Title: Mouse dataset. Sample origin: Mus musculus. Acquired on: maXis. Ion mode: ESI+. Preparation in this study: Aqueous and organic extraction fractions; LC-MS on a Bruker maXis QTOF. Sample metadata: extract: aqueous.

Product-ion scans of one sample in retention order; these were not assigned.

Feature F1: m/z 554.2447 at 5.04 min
129.1013 (rel. 221)
136.0777 (rel. 127)
141.0996 (rel. 143)
169.0990 (rel. 101)
177.1084 (rel. 117)
204.0840 (rel. 175)
211.1121 (rel. 108)
211.1410 (rel. 116)
315.1540 (rel. 135)
365.1750 (rel. 120)
368.0215 (rel. 118)
373.1361 (rel. 143)
375.1687 (rel. 107)
416.1477 (rel. 104)
439.1599 (rel. 103)
445.2373 (rel. 135)
491.2830 (rel. 103)
518.2304 (rel. 250)
536.2285 (rel. 481)
537.2334 (rel. 158)
538.2246 (rel. 150)
554.2437 (rel. 1000)

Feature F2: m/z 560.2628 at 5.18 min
110.0703 (rel. 200)
129.1012 (rel. 125)
130.0872 (rel. 85)
136.0737 (rel. 103)
159.0861 (rel. 109)
159.1087 (rel. 140)
183.1100 (rel. 83)
207.1262 (rel. 82)
265.1536 (rel. 95)
354.1993 (rel. 84)
404.3534 (rel. 86)
422.2152 (rel. 83)
489.6966 (rel. 111)
491.6849 (rel. 89)
506.2321 (rel. 83)
513.4880 (rel. 104)
522.2152 (rel. 94)
524.2330 (rel. 156)
527.7874 (rel. 114)
532.0579 (rel. 80)
558.2295 (rel. 97)
560.2613 (rel. 1000)

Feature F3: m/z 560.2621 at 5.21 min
102.0542 (rel. 99)
129.0996 (rel. 100)
136.0722 (rel. 158)
203.0619 (rel. 99)
207.1061 (rel. 96)
344.8934 (rel. 119)
349.1830 (rel. 97)
365.1827 (rel. 102)
366.9572 (rel. 115)
379.2430 (rel. 105)
386.3570 (rel. 103)
430.0456 (rel. 100)
439.4903 (rel. 103)
453.2776 (rel. 131)
459.0841 (rel. 99)
466.1772 (rel. 97)
467.5274 (rel. 118)
504.2173 (rel. 127)
525.2484 (rel. 131)
529.2671 (rel. 99)
558.2443 (rel. 119)
560.2590 (rel. 1000)

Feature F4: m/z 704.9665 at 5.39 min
104.0519 (rel. 200)
110.0710 (rel. 291)
129.1014 (rel. 1000)
136.0742 (rel. 333)
149.0738 (rel. 200)
186.1230 (rel. 258)
187.1419 (rel. 332)
197.1258 (rel. 175)
201.1225 (rel. 181)
203.0656 (rel. 176)
209.0908 (rel. 218)
214.1562 (rel. 223)
215.1382 (rel. 189)
240.1349 (rel. 321)
242.1527 (rel. 175)
244.0869 (rel. 175)
260.1051 (rel. 438)
300.1201 (rel. 299)
373.1919 (rel. 254)
383.1554 (rel. 193)
604.3788 (rel. 197)
668.8997 (rel. 237)

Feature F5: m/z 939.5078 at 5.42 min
104.0537 (rel. 488)
110.0699 (rel. 355)
129.1022 (rel. 907)
149.0740 (rel. 715)
169.1319 (rel. 339)
187.1430 (rel. 600)
201.1229 (rel. 888)
203.0667 (rel. 456)
215.1356 (rel. 373)
234.0970 (rel. 357)
243.0790 (rel. 339)
260.1061 (rel. 1000)
300.1171 (rel. 344)
316.1767 (rel. 336)
373.1873 (rel. 595)
401.1624 (rel. 405)
619.3218 (rel. 512)
669.4105 (rel. 579)
674.8846 (rel. 453)
732.9585 (rel. 448)
797.4851 (rel. 339)
890.5015 (rel. 341)

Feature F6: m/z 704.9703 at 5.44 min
104.0523 (rel. 204)
110.0714 (rel. 281)
120.0804 (rel. 224)
129.1023 (rel. 1000)
136.0764 (rel. 226)
143.1159 (rel. 147)
149.0744 (rel. 208)
186.1235 (rel. 191)
187.1436 (rel. 417)
201.1234 (rel. 169)
215.1393 (rel. 302)
240.1310 (rel. 215)
243.0787 (rel. 175)
244.0912 (rel. 274)
260.1055 (rel. 500)
300.1175 (rel. 147)
304.1116 (rel. 151)
373.1908 (rel. 219)
401.1619 (rel. 154)
453.8032 (rel. 168)
668.9028 (rel. 147)
669.4034 (rel. 155)

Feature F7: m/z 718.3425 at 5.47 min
120.0798 (rel. 311)
129.1022 (rel. 1000)
136.0755 (rel. 205)
157.0940 (rel. 210)
169.1017 (rel. 194)
175.1165 (rel. 214)
197.1038 (rel. 212)
213.0821 (rel. 224)
224.1369 (rel. 189)
226.0894 (rel. 173)
240.1326 (rel. 193)
243.0745 (rel. 203)
244.0945 (rel. 223)
261.0893 (rel. 247)
261.1646 (rel. 177)
285.1357 (rel. 201)
328.1084 (rel. 177)
357.1744 (rel. 180)
367.1957 (rel. 196)
419.9527 (rel. 221)
516.3187 (rel. 283)
557.2985 (rel. 175)

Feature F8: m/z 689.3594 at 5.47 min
102.0522 (rel. 233)
110.0701 (rel. 269)
120.0802 (rel. 278)
129.1042 (rel. 212)
155.0455 (rel. 202)
159.1138 (rel. 1000)
173.1255 (rel. 312)
187.1086 (rel. 251)
200.1391 (rel. 216)
201.1257 (rel. 210)
215.1392 (rel. 227)
217.1339 (rel. 202)
235.1224 (rel. 196)
245.1223 (rel. 269)
268.1637 (rel. 231)
365.2195 (rel. 237)
516.2607 (rel. 192)
531.7903 (rel. 263)
632.3770 (rel. 337)
633.3854 (rel. 318)
634.3729 (rel. 220)
683.7538 (rel. 192)

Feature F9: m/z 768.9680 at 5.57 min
104.0533 (rel. 450)
120.0801 (rel. 305)
129.1018 (rel. 1000)
136.0753 (rel. 378)
149.0748 (rel. 266)
175.1168 (rel. 275)
186.1227 (rel. 278)
187.1422 (rel. 535)
201.1209 (rel. 296)
203.0643 (rel. 241)
215.1377 (rel. 374)
240.1335 (rel. 316)
243.1281 (rel. 246)
244.0907 (rel. 255)
244.1311 (rel. 226)
260.1064 (rel. 777)
261.1588 (rel. 218)
373.1903 (rel. 401)
668.9026 (rel. 304)
669.4034 (rel. 245)
732.9550 (rel. 213)
733.4534 (rel. 269)

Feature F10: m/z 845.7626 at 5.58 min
104.0528 (rel. 242)
129.1018 (rel. 534)
130.1048 (rel. 224)
149.0754 (rel. 517)
186.1217 (rel. 268)
187.1439 (rel. 678)
188.1456 (rel. 242)
201.1251 (rel. 256)
215.1415 (rel. 358)
240.1331 (rel. 228)
243.1354 (rel. 334)
260.1046 (rel. 1000)
261.1080 (rel. 208)
300.1180 (rel. 382)
373.1880 (rel. 272)
383.1572 (rel. 300)
401.1636 (rel. 276)
510.3447 (rel. 229)
668.9092 (rel. 287)
669.4045 (rel. 204)
732.9547 (rel. 239)
796.9832 (rel. 580)

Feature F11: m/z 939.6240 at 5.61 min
102.0501 (rel. 289)
129.1023 (rel. 458)
136.0721 (rel. 385)
149.0749 (rel. 347)
186.1242 (rel. 534)
187.1437 (rel. 917)
201.1231 (rel. 289)
215.1379 (rel. 610)
243.0833 (rel. 446)
243.1345 (rel. 319)
244.0870 (rel. 415)
260.1062 (rel. 1000)
300.1175 (rel. 359)
357.1691 (rel. 433)
429.2756 (rel. 332)
454.3073 (rel. 301)
457.2674 (rel. 324)
525.9797 (rel. 339)
526.3303 (rel. 314)
663.0852 (rel. 299)
668.8969 (rel. 299)
669.3998 (rel. 329)

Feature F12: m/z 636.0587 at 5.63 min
110.0717 (rel. 843)
120.0803 (rel. 860)
136.0754 (rel. 1000)
147.1131 (rel. 308)
171.1145 (rel. 391)
173.0880 (rel. 318)
181.1029 (rel. 328)
199.1066 (rel. 318)
243.1295 (rel. 312)
248.1602 (rel. 446)
252.1074 (rel. 494)
258.1070 (rel. 352)
282.1490 (rel. 412)
379.1818 (rel. 387)
380.1636 (rel. 372)
446.2580 (rel. 701)
447.2601 (rel. 326)
493.2533 (rel. 494)
509.2223 (rel. 324)
593.3019 (rel. 339)
622.2961 (rel. 387)
623.2849 (rel. 458)

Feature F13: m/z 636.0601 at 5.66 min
102.0551 (rel. 320)
110.0710 (rel. 573)
120.0801 (rel. 461)
136.0757 (rel. 1000)
137.0827 (rel. 194)
155.0795 (rel. 248)
171.1131 (rel. 258)
173.0928 (rel. 261)
178.0602 (rel. 191)
201.0858 (rel. 363)
248.1574 (rel. 501)
251.1162 (rel. 204)
252.1095 (rel. 198)
337.1937 (rel. 367)
352.1727 (rel. 214)
395.1610 (rel. 206)
446.2582 (rel. 366)
457.2054 (rel. 194)
494.2579 (rel. 205)
509.2127 (rel. 231)
581.2927 (rel. 245)
622.2932 (rel. 482)

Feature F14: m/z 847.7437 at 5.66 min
104.0530 (rel. 585)
110.0709 (rel. 600)
120.0816 (rel. 1000)
129.1022 (rel. 908)
149.0727 (rel. 490)
187.1429 (rel. 396)
211.1082 (rel. 407)
212.1020 (rel. 386)
214.1542 (rel. 488)
215.1407 (rel. 462)
239.1532 (rel. 464)
243.0785 (rel. 358)
243.1312 (rel. 382)
244.1235 (rel. 509)
260.1072 (rel. 815)
373.1870 (rel. 630)
401.1646 (rel. 407)
630.3265 (rel. 367)
668.9133 (rel. 533)
732.9487 (rel. 389)
797.4932 (rel. 400)
847.7393 (rel. 597)

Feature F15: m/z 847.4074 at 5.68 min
104.0528 (rel. 282)
120.0816 (rel. 401)
129.1005 (rel. 1000)
136.0769 (rel. 437)
149.0733 (rel. 325)
156.0782 (rel. 346)
186.1239 (rel. 302)
187.1429 (rel. 693)
207.1106 (rel. 373)
214.1582 (rel. 332)
215.1369 (rel. 471)
226.0810 (rel. 297)
243.0806 (rel. 327)
251.1488 (rel. 293)
259.0958 (rel. 279)
260.1053 (rel. 908)
300.1188 (rel. 346)
373.1881 (rel. 362)
446.2498 (rel. 302)
520.2624 (rel. 343)
796.9722 (rel. 311)
847.4195 (rel. 357)

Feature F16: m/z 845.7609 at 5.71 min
104.0521 (rel. 127)
110.0732 (rel. 208)
120.0803 (rel. 298)
129.1031 (rel. 1000)
136.0757 (rel. 266)
149.0729 (rel. 189)
175.1178 (rel. 139)
185.0882 (rel. 162)
187.1440 (rel. 276)
201.1220 (rel. 206)
215.1356 (rel. 199)
233.1644 (rel. 122)
240.1340 (rel. 161)
244.0894 (rel. 207)
248.1553 (rel. 178)
260.1054 (rel. 429)
286.0958 (rel. 122)
300.1194 (rel. 177)
373.1811 (rel. 163)
494.1898 (rel. 155)
514.2589 (rel. 159)
830.5127 (rel. 132)

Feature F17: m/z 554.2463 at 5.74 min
136.0698 (rel. 30)
201.1167 (rel. 36)
213.1557 (rel. 30)
234.9253 (rel. 32)
284.9958 (rel. 31)
337.8882 (rel. 31)
347.9196 (rel. 33)
353.3418 (rel. 32)
381.9801 (rel. 32)
397.2130 (rel. 35)
419.1901 (rel. 48)
480.7356 (rel. 34)
500.2124 (rel. 45)
504.2662 (rel. 30)
505.4736 (rel. 35)
518.2175 (rel. 50)
527.6821 (rel. 33)
536.2418 (rel. 97)
537.2448 (rel. 47)
537.2931 (rel. 31)
538.2310 (rel. 35)
554.2445 (rel. 1000)

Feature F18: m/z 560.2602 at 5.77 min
110.0695 (rel. 118)
113.1173 (rel. 68)
120.0825 (rel. 85)
159.0936 (rel. 101)
198.1347 (rel. 75)
226.0157 (rel. 72)
242.0088 (rel. 193)
254.0347 (rel. 75)
337.2525 (rel. 92)
372.0912 (rel. 81)
399.1593 (rel. 81)
437.7188 (rel. 76)
485.3196 (rel. 70)
492.1809 (rel. 71)
506.2303 (rel. 233)
506.8752 (rel. 70)
508.2307 (rel. 71)
518.2270 (rel. 71)
524.2429 (rel. 203)
555.2355 (rel. 69)
558.2461 (rel. 117)
560.2585 (rel. 1000)

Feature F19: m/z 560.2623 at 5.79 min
92.0542 (rel. 120)
132.0764 (rel. 156)
155.0827 (rel. 121)
254.1300 (rel. 121)
257.1210 (rel. 158)
261.9431 (rel. 125)
293.2391 (rel. 128)
306.9464 (rel. 120)
319.2478 (rel. 125)
337.2520 (rel. 134)
338.2615 (rel. 155)
344.9637 (rel. 142)
373.6940 (rel. 120)
397.2374 (rel. 127)
422.7143 (rel. 123)
506.2390 (rel. 149)
519.7078 (rel. 128)
524.2401 (rel. 128)
555.2578 (rel. 141)
557.2451 (rel. 146)
558.2455 (rel. 253)
560.2652 (rel. 1000)

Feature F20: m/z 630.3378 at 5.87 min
110.0713 (rel. 1000)
120.0827 (rel. 488)
129.1003 (rel. 246)
131.1138 (rel. 204)
164.1168 (rel. 226)
185.1647 (rel. 665)
186.1639 (rel. 202)
201.1046 (rel. 303)
217.1346 (rel. 226)
218.1508 (rel. 419)
229.1036 (rel. 397)
242.1501 (rel. 248)
257.1386 (rel. 329)
263.1046 (rel. 226)
267.1096 (rel. 230)
285.1334 (rel. 359)
342.1893 (rel. 302)
414.1837 (rel. 210)
444.2589 (rel. 397)
444.7524 (rel. 214)
529.2000 (rel. 216)
546.3167 (rel. 242)

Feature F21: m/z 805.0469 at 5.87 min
102.0543 (rel. 282)
110.0704 (rel. 343)
120.0829 (rel. 414)
129.0993 (rel. 671)
132.0764 (rel. 291)
147.0721 (rel. 269)
171.0744 (rel. 315)
171.1108 (rel. 460)
189.1020 (rel. 258)
199.1084 (rel. 386)
203.1004 (rel. 512)
221.1116 (rel. 425)
231.0999 (rel. 326)
283.1490 (rel. 312)
318.1671 (rel. 1000)
319.1729 (rel. 354)
365.1977 (rel. 293)
458.2296 (rel. 288)
465.2227 (rel. 408)
493.2677 (rel. 282)
630.3074 (rel. 282)
643.9797 (rel. 315)

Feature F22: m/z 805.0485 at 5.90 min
110.0716 (rel. 238)
120.0811 (rel. 527)
171.1145 (rel. 203)
183.1516 (rel. 206)
199.1069 (rel. 386)
229.1133 (rel. 187)
231.0999 (rel. 181)
282.1471 (rel. 225)
300.1541 (rel. 225)
301.1521 (rel. 170)
306.1624 (rel. 209)
309.1281 (rel. 189)
310.1326 (rel. 180)
318.1677 (rel. 1000)
319.1715 (rel. 218)
337.1955 (rel. 295)
338.2059 (rel. 186)
365.1913 (rel. 231)
401.2023 (rel. 186)
493.2581 (rel. 168)
644.0161 (rel. 170)
681.3466 (rel. 183)

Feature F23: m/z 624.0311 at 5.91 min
331.9555 (rel. 21)
393.9705 (rel. 34)
413.9753 (rel. 24)
455.9870 (rel. 32)
475.9923 (rel. 34)
477.9870 (rel. 39)
540.0053 (rel. 108)
541.0057 (rel. 22)
558.0167 (rel. 52)
622.0291 (rel. 1000)
624.0269 (rel. 35)

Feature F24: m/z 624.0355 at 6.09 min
289.9477 (rel. 22)
393.9670 (rel. 27)
413.9745 (rel. 29)
455.9868 (rel. 43)
457.9825 (rel. 22)
475.9939 (rel. 33)
477.9891 (rel. 59)
540.0043 (rel. 150)
541.0070 (rel. 25)
558.0131 (rel. 47)
622.0275 (rel. 1000)
624.0341 (rel. 27)

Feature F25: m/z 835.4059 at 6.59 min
101.0693 (rel. 293)
110.0721 (rel. 675)
120.0785 (rel. 493)
129.1028 (rel. 1000)
130.0619 (rel. 375)
159.0751 (rel. 327)
167.0825 (rel. 240)
169.0936 (rel. 389)
169.1326 (rel. 356)
173.1270 (rel. 252)
201.1227 (rel. 750)
258.1104 (rel. 264)
258.1499 (rel. 298)
268.0954 (rel. 252)
386.1718 (rel. 264)
496.2258 (rel. 252)
553.3179 (rel. 262)
590.2908 (rel. 257)
592.3331 (rel. 238)
616.3282 (rel. 245)
723.9296 (rel. 250)
792.0645 (rel. 238)

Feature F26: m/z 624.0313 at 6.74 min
393.9697 (rel. 28)
413.9735 (rel. 21)
415.9746 (rel. 22)
455.9905 (rel. 36)
475.9944 (rel. 26)
477.9891 (rel. 46)
540.0076 (rel. 101)
558.0182 (rel. 55)
622.0283 (rel. 1000)
624.0327 (rel. 29)

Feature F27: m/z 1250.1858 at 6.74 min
120.0805 (rel. 1000)
129.1026 (rel. 365)
130.1071 (rel. 143)
136.0751 (rel. 192)
157.1324 (rel. 135)
182.1282 (rel. 156)
183.1521 (rel. 154)
185.1645 (rel. 178)
211.1395 (rel. 173)
222.1160 (rel. 130)
226.1185 (rel. 198)
226.1521 (rel. 271)
231.1124 (rel. 170)
233.1624 (rel. 142)
235.1409 (rel. 127)
276.1335 (rel. 196)
334.1365 (rel. 252)
1123.6996 (rel. 140)
1204.9146 (rel. 132)
1208.0791 (rel. 162)
1217.8384 (rel. 129)
1247.4854 (rel. 132)

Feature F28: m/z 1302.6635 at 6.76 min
110.0723 (rel. 178)
120.0807 (rel. 1000)
121.0843 (rel. 165)
129.1020 (rel. 296)
136.0769 (rel. 300)
173.0865 (rel. 121)
202.0865 (rel. 118)
211.1407 (rel. 107)
219.1463 (rel. 133)
226.1171 (rel. 128)
226.1592 (rel. 154)
259.1131 (rel. 114)
266.1617 (rel. 198)
306.1448 (rel. 127)
314.1753 (rel. 120)
334.1393 (rel. 167)
421.2056 (rel. 110)
439.2538 (rel. 126)
1242.0160 (rel. 111)
1242.8297 (rel. 128)
1297.4771 (rel. 107)
1298.1252 (rel. 109)

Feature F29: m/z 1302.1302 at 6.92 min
103.0538 (rel. 164)
110.0667 (rel. 275)
119.0500 (rel. 302)
120.0804 (rel. 1000)
129.1013 (rel. 343)
136.0745 (rel. 445)
165.0997 (rel. 176)
171.0706 (rel. 178)
231.1096 (rel. 220)
248.1448 (rel. 164)
355.1284 (rel. 168)
439.2676 (rel. 167)
606.8553 (rel. 162)
609.3387 (rel. 182)
687.3609 (rel. 181)
1254.9117 (rel. 171)
1268.8461 (rel. 167)
1276.0945 (rel. 171)
1278.2424 (rel. 171)
1297.5046 (rel. 170)
1300.0724 (rel. 200)
1300.4025 (rel. 225)

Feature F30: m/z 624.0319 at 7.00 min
413.9758 (rel. 27)
415.9688 (rel. 22)
455.9837 (rel. 22)
475.9937 (rel. 28)
477.9868 (rel. 59)
540.0049 (rel. 136)
558.0197 (rel. 28)
622.0287 (rel. 1000)
624.0346 (rel. 34)
